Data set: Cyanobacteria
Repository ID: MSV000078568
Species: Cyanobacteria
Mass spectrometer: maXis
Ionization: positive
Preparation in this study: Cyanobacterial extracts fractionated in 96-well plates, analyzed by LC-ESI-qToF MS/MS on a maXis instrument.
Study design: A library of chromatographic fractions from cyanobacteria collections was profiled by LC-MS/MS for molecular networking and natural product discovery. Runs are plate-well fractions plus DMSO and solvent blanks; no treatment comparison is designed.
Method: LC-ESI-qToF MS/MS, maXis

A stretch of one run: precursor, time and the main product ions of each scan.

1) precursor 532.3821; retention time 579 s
strong (>30%): 529.4497 530.4524
medium (5-30%): 188.1014 202.1757 210.1112 294.2819 312.1352 337.2641 358.7782 360.7299 367.2534 394.2719 395.2236 395.7316 417.3762 432.3178 463.3886 466.2283 493.3199 500.3648 514.3111 521.3356 521.3478 528.7739 529.3729 529.5181 530.3817 530.5688

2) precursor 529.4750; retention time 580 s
strong (>30%): 174.8978 208.0389 226.9521 232.1325 254.1364 254.2856 321.8836 336.2596 375.3107 386.3880 395.7365 417.3681 481.3691 508.5139 509.3715 515.3633 521.3655 521.4174 521.8576 525.2755 526.5228 527.2830 527.7721

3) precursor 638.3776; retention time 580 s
strong (>30%): 120.9152 158.9653 216.2102 226.9519 283.1226 288.9222 296.1457 329.2526 433.2102 434.2119 448.2322 461.2389 462.2345 474.2603 475.2510 507.1325 532.8826 552.4148 566.4694 574.9537 586.8887 610.3514 611.3636 618.5043 635.1545 635.4181 635.4827 635.5497

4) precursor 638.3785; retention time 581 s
strong (>30%): 105.0721 158.9639 226.9425 239.2577 266.2744 275.1980 362.9291 382.1968 435.2573 447.2085 448.2260 462.2458 475.2347 476.2774 489.2574 505.3988 512.5292 560.3858 610.3497 611.3605 620.3577 621.4969 634.3743 635.1465 636.1601 636.4977 636.5359 636.5718

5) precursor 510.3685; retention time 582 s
strong (>30%): 499.3576 507.4669 508.5808
medium (5-30%): 166.0862 177.1095 188.1070 211.1106 221.1402 232.1221 243.1778 256.1587 281.1638 329.8962 341.3447 373.2074 373.7202 374.2084 374.7908 386.3728 468.1045 492.4326 499.8506 507.8589 508.3178 508.3735 508.4389 508.8531

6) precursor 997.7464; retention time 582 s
strong (>30%): 175.9524 195.1101 226.9532 244.7633 282.2830 286.1921 288.9259 320.8707 326.2983 339.6775 350.7339 408.1051 408.8452 409.3806 421.7511 451.8206 456.8393 463.3112 494.5607 563.2460 599.2344 614.0681 623.2661 629.5775 663.7787 740.4521 852.8875 993.6014

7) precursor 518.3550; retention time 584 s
strong (>30%): 56.9277 142.9367 165.1387 208.1054 210.1201 218.1524 226.9466 258.9474 270.3162 273.9786 314.8423 335.3777 374.3366 381.6928 382.1945 395.2179 440.4038 453.8159 459.3872 488.3205 500.2235 509.9118 515.3567 515.4295 515.8209 516.4467 516.4949 516.7299

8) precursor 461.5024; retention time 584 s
strong (>30%): 109.0997 123.1206 151.0847 193.1248 193.1939 199.0583 224.1309 226.9462 229.2160 293.2183 293.2966 300.1982 318.1494 321.3283 341.2018 344.3007 361.3319 391.4026 400.2366 432.2902 447.0405 447.2299 458.4641 459.1984 459.3018 459.3488 459.4503 459.7797

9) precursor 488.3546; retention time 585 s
strong (>30%): 264.2716 351.1941 351.7057 415.4289 416.4333 419.4029 433.4417 435.4469 451.4496 486.3564 486.4516
medium (5-30%): 133.0832 144.0756 151.1445 155.0911 279.3014 291.3058 372.3826 434.4439 455.3994 464.5158 468.4590 477.8445 478.3091 485.4734 485.5298 485.8537 486.4923

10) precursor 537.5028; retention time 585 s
strong (>30%): 142.9383 166.1443 199.1202 200.1277 214.1442 227.1477 246.1329 255.1837 256.1906 264.2686 270.2082 433.1989 433.4125 434.2559 469.4317 520.1826 527.2150 534.5267 535.2696 535.5089 535.5428
medium (5-30%): 105.0663 220.9479 230.1871 334.3285 358.3000 518.3458 535.8185

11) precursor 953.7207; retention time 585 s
strong (>30%): 103.8985 140.9559 243.9419 279.1850 311.2536 434.2600 442.0338 473.1476 476.8640 487.3400 488.1400 492.3573 505.3463 511.4765 521.3317 522.3411 522.5932 523.5901 544.3709 587.3379 592.1132 596.2807 633.4988 675.3561 676.5255 695.2903 821.5490 951.3489

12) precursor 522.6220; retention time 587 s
strong (>30%): 270.3129 488.3309 488.8321
medium (5-30%): 90.0957 135.0734 159.1175 164.0993 171.0997 186.0953 210.0595 255.1841 256.2577 258.0002 273.1655 288.9262 308.3358 327.1404 330.9058 334.2014 363.3398 383.7447 395.2218 489.3258 489.8437 496.8194 508.5048 519.4688 520.4740

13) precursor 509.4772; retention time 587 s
strong (>30%): 97.0997 132.0762 144.0733 155.1011 158.9594 166.1453 200.1415 229.1949 232.1300 238.1023 253.1417 255.2233 276.1539 277.0808 282.3100 306.8942 329.2389 358.0743 374.1094 413.3815 437.2226 457.4780 464.0787 492.2827 492.4681 506.9632 507.3890 507.4609

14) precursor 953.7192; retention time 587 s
strong (>30%): 149.0561 177.1161 220.9274 221.1404 226.9016 268.8471 307.0859 319.1513 340.3384 357.8483 463.2345 466.5351 467.5367 477.3089 504.1886 589.5497 597.3752 615.4208 713.3446 772.9226 789.8690 800.5046 872.2656 911.2466 924.5547 927.1709 949.7346 952.1296

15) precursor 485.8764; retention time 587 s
strong (>30%): 351.1958 433.4415 451.4452 477.3424 477.8403
medium (5-30%): 121.1038 125.1302 161.1096 216.7699 239.2369 254.1492 285.0924 322.0128 334.2160 347.2726 351.6962 390.4199 407.4321 415.4308 416.4472 434.4422 468.4470 469.4507 469.9541 480.3271 482.4558 483.4651

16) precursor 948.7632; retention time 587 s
strong (>30%): 134.9994 158.9569 177.1135 204.8080 206.1432 207.1332 226.9536 242.9112 246.1730 288.9296 295.1050 322.2740 358.1044 456.8652 513.3106 552.4033 558.5046 676.8691 704.4949 714.5040 732.8038 748.7623 762.5110 809.5625 863.6343 883.6887 909.4090 923.4294

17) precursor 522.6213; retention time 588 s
strong (>30%): 488.3324 488.8316 489.3334
medium (5-30%): 153.1688 181.1411 184.8823 188.1017 196.1123 197.0947 254.1306 270.3116 277.2067 328.2717 382.0700 454.5327 455.2670 490.8794 496.3144 496.8177 499.3246 501.3146 507.5161 513.2880 520.4686 520.5252 520.5813
weak (<5%): 374.1402 450.3077

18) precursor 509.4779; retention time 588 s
strong (>30%): 232.1300 507.4369 507.4669
medium (5-30%): 117.0899 177.1135 211.1137 221.1315 226.9491 252.0756 254.1433 269.2748 274.8655 298.1327 419.5104 441.3733 442.1723 452.2823 454.2738 456.9120 469.7211 473.0960 487.1910 490.3988 499.8585 507.8643

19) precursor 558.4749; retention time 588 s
strong (>30%): 555.4692 556.4744
medium (5-30%): 84.8965 147.1185 178.1507 217.1628 220.9427 265.2661 278.2781 279.1929 300.9953 307.0963 315.3474 331.3332 381.3506 451.3943 471.3462 488.3274 488.4878 512.4857 516.2051 526.7540 537.2989 538.5065 547.8364 554.3355 556.3835 556.5293

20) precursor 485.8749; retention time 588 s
strong (>30%): 351.1958 433.4406 477.3410
medium (5-30%): 110.8877 139.1452 142.9384 144.0829 188.1045 210.1082 211.1165 232.1330 276.1441 277.2829 351.6950 352.1969 380.2747 390.7594 416.4422 421.4508 434.4368 443.3540 467.2871 470.2604 470.8303 477.8399 478.3531 482.5688 483.5515

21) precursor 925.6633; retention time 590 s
strong (>30%): 206.1203 226.9465 232.1329 301.1161 314.1786 317.9256 337.1477 340.2612 364.9310 390.3777 393.0050 405.3758 454.3755 525.1836 533.2511 583.4088 599.7415 604.5179 626.3409 643.3052 706.1967 719.8513 763.0934 797.5562 830.6392 888.5288 922.0126 923.0072

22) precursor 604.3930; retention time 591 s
strong (>30%): 144.0422 160.0805 197.1058 207.1274 209.1460 210.0623 237.1328 261.1137 263.1244 315.1989 344.1824 348.2301 445.7830 447.2104 448.3627 460.2039 462.2401 463.2587 466.3221 475.2641 503.4424 559.4549 568.3213 576.3677 577.3459 582.5486 589.3643 602.5194

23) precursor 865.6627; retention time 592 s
strong (>30%): 133.0981 283.2466 299.2122 459.2583 466.5207 475.0322 494.5851 497.2844 612.8597 657.2307 669.1011 678.0994 687.7476 741.3723 760.8945 802.3342 832.8938 832.9512 837.2361 850.2555 861.6616 863.6631

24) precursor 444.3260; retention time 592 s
strong (>30%): 135.0477 138.0245 158.9613 177.1105 210.1081 235.1230 239.2303 252.8816 262.9045 283.2767 318.1878 321.2448 377.7632 390.2355 392.9215 402.2196 402.3393 404.9705 405.3671 407.7911 417.7585 422.2658 430.0971 433.3185 441.8032 442.3263 442.7241

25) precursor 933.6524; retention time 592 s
strong (>30%): 865.6200 866.6271
medium (5-30%): 123.0386 171.0109 226.9431 249.0915 323.2098 353.1718 353.8042 392.8821 395.2566 424.8792 430.9110 456.8430 458.8276 474.4424 480.5355 577.5481 663.2295 734.4412 798.1340 807.7498 865.5229 865.9855 867.0049 867.6300 867.8021 930.6328

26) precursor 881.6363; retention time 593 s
strong (>30%): 148.9246 153.0897 155.9696 202.9888 226.9521 286.1952 300.2114 306.8935 326.2476 362.9106 364.0717 369.2930 391.1561 407.7469 409.9603 425.3264 435.1725 438.2086 494.5630 556.1354 580.4072 651.4674 742.1312 807.2690 813.6093 863.5741 878.5861 879.5986

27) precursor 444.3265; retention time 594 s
strong (>30%): 175.9471 177.1093 205.8573 220.9359 232.1357 265.8528 276.1635 295.9370 307.1688 307.6647 309.2237 309.3112 318.7029 391.3846 397.8410 401.0232 413.0128 429.3629 440.8460 441.2966 441.3299 441.7946 442.4480

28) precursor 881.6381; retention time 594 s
strong (>30%): 132.9857 264.2844 272.1496 313.2652 330.2178 343.1231 349.1216 353.1308 389.8741 430.9214 442.8583 447.8566 456.2267 490.2924 495.5653 522.6035 560.8627 562.1975 569.4315 577.7206 608.2028 647.2632 649.1939 697.5222 727.4355 877.6747 878.5862 879.3323

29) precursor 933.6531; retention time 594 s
strong (>30%): 865.6244 866.6184 867.6310
medium (5-30%): 165.1231 216.9162 226.9432 233.1527 288.9224 329.2348 352.8915 354.2575 365.2881 417.2057 448.8596 502.8615 655.4668 850.9699 866.5507 887.5973 917.4803 931.5685
weak (<5%): 156.1338 158.9567 213.0844 660.8043 861.4703 869.6387 930.6089

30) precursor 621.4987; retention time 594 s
strong (>30%): 145.1046 157.0952 158.9642 159.1123 162.1316 253.1286 274.1595 289.2270 305.2188 308.2061 338.2921 347.2165 363.2982 382.2484 420.8807 466.3248 466.8133 476.3912 480.2217 507.2090 521.3496 536.2791 551.3585 580.3787 615.2718 619.3636 619.4304 619.5130
